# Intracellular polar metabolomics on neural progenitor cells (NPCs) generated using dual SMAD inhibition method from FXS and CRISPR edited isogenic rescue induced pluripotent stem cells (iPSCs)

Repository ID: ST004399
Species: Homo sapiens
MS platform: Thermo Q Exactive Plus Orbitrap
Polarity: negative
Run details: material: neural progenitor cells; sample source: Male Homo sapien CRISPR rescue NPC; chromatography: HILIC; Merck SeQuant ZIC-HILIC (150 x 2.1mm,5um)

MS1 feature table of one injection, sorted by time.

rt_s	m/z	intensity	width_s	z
604	185.082	1.5e5	13	-
604	123.019	1.4e5	13	-
604	200.094	1.4e5	11	-
604	212.094	1.2e5	13	-
604	89.013	1.2e5	7	-
604	199.062	1.1e5	6	-
604	176.057	1.0e5	13	-
604	199.073	9.9e4	6	-
604	158.035	9.9e4	6	-
604	176.046	9.3e4	10	-
604	204.088	8.6e4	6	-
604	153.030	8.4e4	14	-
604	164.082	7.9e4	6	-
604	271.105	7.2e4	10	-
605	374.847	2.5e5	23	1
605	330.902	1.6e5	10	-
605	392.858	1.1e5	9	-
605	481.051	8.8e4	13	-
606	234.913	7.5e5	10	-
606	252.924	5.3e5	11	-
606	96.976	4.3e5	26	-
606	74.023	3.9e5	14	-
606	96.959	3.3e5	17	-
606	96.008	2.9e5	7	-
606	536.069	1.8e5	9	1
606	332.980	1.0e5	6	-
606	192.087	7.3e4	16	-
606	140.071	7.3e4	6	-
606	262.963	4.6e5	9	-
606	312.891	3.9e5	10	1
606	241.012	1.8e5	9	-
606	296.959	1.7e5	6	-
606	294.881	1.2e5	7	-
606	314.970	9.8e4	7	-
606	462.093	8.6e4	11	-
606	235.913	8.3e4	11	-
607	80.964	5.7e5	6	-
607	134.041	1.7e5	14	-
607	349.054	1.3e5	13	-
607	130.035	1.2e5	6	-
607	346.056	1.0e5	20	-
607	179.019	7.8e4	9	-
607	166.017	7.4e4	7	-
607	545.103	2.0e5	7	1
609	117.055	8.6e4	17	-
609	540.993	7.6e4	14	-
609	337.000	7.4e4	10	-
609	185.154	7.2e4	13	-
609	515.092	7.5e4	9	-
610	497.082	1.7e5	11	-
610	111.044	7.2e4	9	-
610	563.114	7.9e5	9	-
610	345.040	2.3e5	17	-
610	403.065	1.8e5	14	-
611	96.008	7.9e5	6	-
611	92.024	6.8e5	14	-
611	134.035	6.6e5	17	-
611	108.019	4.7e5	7	-
611	93.008	4.0e5	14	-
611	425.006	3.8e5	15	-
611	107.024	3.6e5	14	-
611	162.066	3.0e5	13	-
611	742.070	2.8e5	11	-
611	150.030	1.9e5	6	-
611	138.066	1.9e5	11	-
611	152.046	1.8e5	11	-
611	134.071	1.5e5	11	-
611	94.992	1.3e5	27	-
611	111.055	1.3e5	6	-
611	166.061	1.3e5	11	-
611	132.019	1.3e5	19	-
611	96.055	1.2e5	11	-
611	479.038	1.2e5	16	-
611	148.062	1.2e5	13	-
611	174.066	1.0e5	13	-
611	178.061	9.7e4	11	-
611	203.056	9.6e4	14	-
611	511.105	8.7e4	14	-
611	309.507	8.0e4	11	-
611	232.084	7.3e4	4	-
611	125.043	7.1e4	6	-
612	473.082	2.7e5	15	1
612	285.060	1.4e5	13	-
612	325.053	8.6e4	11	-
612	306.908	8.5e4	20	-
613	425.081	6.5e5	10	1
613	151.037	6.1e5	11	2
613	241.083	2.5e5	14	-
613	200.056	2.4e5	13	-
613	491.082	2.1e5	10	-
613	154.974	1.7e5	13	-
613	564.117	1.5e5	10	-
613	620.021	1.0e5	13	-
613	155.035	9.7e4	6	-
613	615.260	5.5e5	16	1
613	629.276	5.4e5	17	1
613	226.035	2.9e5	13	-
613	643.291	2.3e5	17	-
613	363.050	1.9e5	16	-
613	503.985	7.4e4	17	-
614	130.032	6.3e5	10	-
614	325.065	2.3e5	10	1
614	601.244	2.2e5	15	-
614	75.771	1.5e5	14	-
614	569.239	1.5e5	15	1
614	456.093	9.0e4	11	-
614	181.050	8.6e4	10	-
615	244.046	1.2e5	11	-
615	403.009	1.1e5	11	-
616	459.066	3.6e5	9	1
616	381.061	2.4e5	16	-
616	513.022	2.4e5	9	-
616	182.045	2.0e5	11	-
616	196.062	1.9e5	23	-
616	155.045	1.8e5	24	-
616	156.029	1.3e5	16	-
616	242.104	8.5e4	9	-
616	154.086	7.9e4	10	-
617	144.056	3.6e5	20	-
617	185.988	1.7e5	17	-
617	303.060	1.5e5	14	-
617	147.055	1.0e5	39	-
617	147.048	7.7e4	13	-
617	467.047	7.6e4	20	-
617	421.066	2.2e5	19	-
617	423.043	8.2e4	13	-
617	285.052	7.2e4	10	-
619	122.035	8.6e5	31	-
619	136.050	7.4e5	17	-
619	120.056	7.1e5	31	-
619	171.067	7.0e5	31	-
619	133.051	6.7e5	24	-
619	105.045	6.1e5	31	-
619	147.067	5.0e5	31	-
619	124.050	4.2e5	17	-
619	172.062	3.7e5	31	-
619	160.051	3.4e5	30	-
619	187.062	3.1e5	31	-
619	146.035	3.0e5	16	-
619	173.046	2.9e5	14	-
619	119.024	2.8e5	31	-
619	146.071	2.8e5	23	-
619	133.040	2.6e5	16	-
619	213.089	2.6e5	11	-
619	190.073	2.4e5	31	-
619	99.019	2.4e5	26	-
619	116.024	2.3e5	16	-
619	183.067	2.1e5	13	-
619	210.078	2.1e5	33	-
619	138.066	2.0e5	24	-
619	185.082	1.9e5	16	-
619	120.019	1.9e5	7	-
619	119.060	1.8e5	6	-
619	133.059	1.7e5	13	-
619	228.089	1.7e5	7	-
619	178.061	1.7e5	14	-
619	174.066	1.5e5	16	-
619	146.054	1.5e5	7	-
619	111.055	1.5e5	14	-
619	211.073	1.5e5	16	-
619	108.055	1.4e5	9	-
619	148.062	1.4e5	33	-
619	134.041	1.4e5	17	-
619	96.044	1.2e5	80	-
619	176.057	1.2e5	22	-
619	243.100	1.2e5	7	-
619	199.062	1.1e5	20	-
619	152.034	1.1e5	26	-
619	230.104	9.6e4	14	-
619	72.992	8.8e4	46	-
619	163.049	8.7e4	10	-
619	259.094	8.2e4	14	-
619	153.055	7.9e4	10	-
619	220.083	7.8e4	7	-
619	224.094	7.4e4	11	-
619	341.109	6.3e5	3	-
619	502.984	3.4e5	18	-
620	149.008	8.2e5	10	-
620	520.993	1.9e5	19	1
620	162.955	1.8e5	20	-
620	166.017	1.1e5	13	-
620	216.051	9.9e4	10	-
620	126.019	8.3e4	11	-
620	139.937	8.0e4	6	-
620	539.005	2.1e5	19	1
620	255.100	1.2e5	9	-
620	223.073	8.8e4	17	-
620	229.084	8.4e4	10	-
620	244.084	7.7e4	14	-
621	96.976	4.5e5	10	-
621	174.040	3.5e5	45	-
621	402.011	2.8e5	11	-
621	118.997	2.0e5	11	-
621	120.995	1.0e5	6	-
621	164.951	9.4e4	7	-
623	593.159	8.2e4	9	-
623	250.039	2.1e5	12	-
624	294.029	3.5e5	13	1
624	340.940	1.8e5	14	-
624	374.846	1.3e5	14	1
624	440.133	7.8e4	13	-
625	254.913	5.4e5	19	-
625	314.880	3.5e5	16	-
625	236.903	3.4e5	14	-
625	447.012	7.3e4	9	-
626	87.007	7.4e5	36	-
626	133.050	7.0e5	111	-
626	159.067	5.9e5	31	-
626	90.008	5.4e5	31	-
626	175.062	4.7e5	31	-
626	186.078	4.4e5	31	-
626	189.077	3.8e5	14	-
626	198.078	2.9e5	31	-
626	177.077	2.6e5	31	-
626	184.062	2.4e5	33	-
626	123.019	1.8e5	16	-
626	152.046	1.7e5	16	-
626	150.030	1.7e5	14	-
626	191.057	1.6e5	14	-
626	138.030	1.4e5	7	-
626	230.068	1.4e5	26	-
626	212.094	1.4e5	16	-
626	158.071	1.3e5	11	-
626	168.972	1.3e5	6	-
626	166.061	1.3e5	14	-
626	176.943	1.2e5	29	-
626	89.013	1.1e5	10	-
626	226.073	1.1e5	4	-
626	96.055	1.1e5	14	-
626	239.105	1.0e5	5	-
626	227.104	9.2e4	10	-
626	227.067	9.2e4	10	-
626	217.072	7.3e4	7	-
629	96.959	8.3e5	7	-
629	150.970	7.7e5	12	-
629	393.073	5.7e5	10	1
629	313.891	2.3e5	24	-
629	169.980	1.9e5	12	-
629	254.921	1.5e5	25	-
629	296.870	1.3e5	16	-
629	426.890	1.1e5	16	1
629	118.021	9.2e4	19	-
629	168.066	7.9e4	13	-
629	330.902	7.6e5	24	1
629	372.858	2.9e5	17	1
630	80.964	6.0e5	13	-
630	294.881	4.2e5	25	-
630	390.869	4.0e5	20	1
630	235.913	2.5e5	26	1
630	408.879	2.1e5	19	1
630	175.946	1.8e5	29	-
630	236.910	1.6e5	26	-
630	229.046	1.0e5	10	-
630	103.998	9.7e4	40	-
630	486.856	8.4e4	19	-
630	197.003	7.3e4	6	-
630	253.924	2.0e5	27	-
632	131.045	1.8e5	12	-
632	216.928	1.1e5	26	-
632	165.018	9.2e4	32	-
632	141.066	8.3e4	45	-
632	332.899	8.2e4	24	-
632	205.035	7.9e4	17	-
632	288.084	7.2e4	14	-
632	338.067	4.0e5	9	1
632	314.888	1.5e5	24	-
633	348.912	1.8e5	26	1
633	94.992	1.6e5	26	-
633	94.976	9.8e4	13	-
634	88.987	6.9e5	7	-
634	209.030	6.0e5	14	-
634	110.975	1.3e5	36	-
634	254.991	1.0e5	15	-
634	162.077	8.9e4	17	-
634	203.056	8.0e4	14	-
634	286.912	7.8e4	16	-
634	96.055	7.6e4	7	-
636	208.934	3.4e5	20	-
636	218.012	2.6e5	13	-
636	148.990	1.0e5	12	-
636	120.011	9.4e4	12	-
636	156.943	8.8e4	9	-
636	233.924	8.8e4	20	-
636	103.002	8.0e4	23	-
636	181.050	7.7e4	32	-
636	123.901	7.5e4	9	-
636	313.004	1.2e5	14	-
636	390.982	8.9e4	24	-
637	173.957	2.8e5	27	-
637	194.905	2.8e5	39	-
637	174.954	2.0e5	27	-
637	210.931	1.7e5	19	-
637	155.946	1.3e5	24	-
637	245.951	9.9e4	12	-
637	471.066	9.2e4	13	1
637	152.034	7.2e4	20	-
638	324.927	8.6e4	9	-
639	95.979	8.3e5	17	-
639	166.017	9.1e4	24	-
639	323.929	9.0e4	12	-
639	308.073	8.0e4	29	-
639	122.975	7.5e4	10	-
639	174.022	7.2e4	12	-
640	148.964	7.4e5	12	-
640	156.935	5.0e5	14	-
640	400.907	2.3e5	9	-
640	318.094	1.9e5	12	1
640	237.091	1.3e5	27	-
640	229.054	8.0e4	8	-
640	465.983	7.4e4	13	-
642	192.087	2.6e5	24	-
642	307.081	2.1e5	26	1
642	116.927	1.6e5	35	-
642	340.931	1.4e5	12	-
642	135.011	1.3e5	36	-
642	262.953	1.2e5	6	-
642	94.976	1.0e5	9	-
642	485.134	7.5e4	29	-
643	80.964	5.6e5	19	-
643	170.996	4.3e5	75	-
643	288.950	1.4e5	12	-
643	236.988	1.3e5	30	-
643	499.150	7.2e4	27	-
643	168.066	7.2e4	146	-
643	232.924	4.6e5	20	-
643	237.124	4.2e5	35	-
643	588.076	3.0e5	10	1
643	292.892	2.9e5	17	-
643	259.013	2.8e5	29	-
643	265.148	1.9e5	39	-
644	87.007	7.9e5	23	-
644	311.169	6.2e5	32	1
644	325.184	5.6e5	32	1
644	91.029	5.3e5	7	-
644	406.903	3.1e5	24	1
644	339.200	2.5e5	32	1
644	107.024	1.9e5	7	-
644	146.071	1.2e5	7	-
644	120.019	1.1e5	14	-
644	166.061	9.6e4	7	-
644	212.094	9.2e4	10	-
644	213.089	8.6e4	10	-
644	484.880	8.2e4	23	-
644	123.019	7.7e4	7	-
645	243.062	5.2e5	10	1
645	310.902	2.1e5	14	-
645	370.869	8.8e4	18	-
646	275.018	3.6e5	9	1
646	297.153	2.5e5	33	1
646	139.006	2.3e5	29	-
646	175.024	1.9e5	29	-
646	633.129	1.5e5	9	1
646	304.079	1.3e5	8	-
646	667.065	1.1e5	14	1
646	118.021	9.3e4	29	-
646	117.055	7.4e4	6	-
647	113.034	4.2e5	10	-
647	132.029	3.1e5	9	-
647	185.056	1.4e5	6	-
647	136.039	9.0e4	290	-
647	103.002	8.1e4	11	-
649	397.038	1.1e5	7	-
649	163.049	8.1e4	9	-
649	404.044	2.3e5	7	1
649	253.914	1.6e5	7	-
650	330.892	3.9e5	7	1
650	345.025	2.7e5	6	1
650	426.880	2.5e5	6	1
650	97.958	2.3e5	10	-
650	176.933	2.0e5	7	-
650	79.956	1.8e5	10	-
650	106.980	1.5e5	45	-
650	135.970	1.2e5	85	-
650	248.080	9.7e4	28	-
651	401.051	1.0e5	7	-
652	270.926	5.0e5	9	-
652	98.963	2.6e5	10	-
652	175.936	1.7e5	9	-
652	194.936	1.4e5	10	-
652	216.909	1.1e5	6	-
652	154.050	1.1e5	46	-
652	408.869	8.8e4	10	1
652	271.925	8.4e4	4	-
652	118.941	7.4e4	13	-
653	138.970	2.2e5	13	-
653	94.992	2.0e5	14	-
653	254.904	1.1e5	9	-
653	96.963	1.0e5	7	-
653	154.086	9.6e4	66	-
653	202.035	8.4e4	9	-
653	131.044	8.0e4	40	-
655	112.011	6.0e5	7	-
655	135.030	2.1e5	36	-
655	94.983	1.1e5	11	-
655	94.975	9.3e4	4	-
655	108.055	9.0e4	9	-
655	165.018	7.8e4	13	-
656	96.976	5.0e5	6	-
656	191.045	1.8e5	6	-
656	190.992	1.6e5	6	-
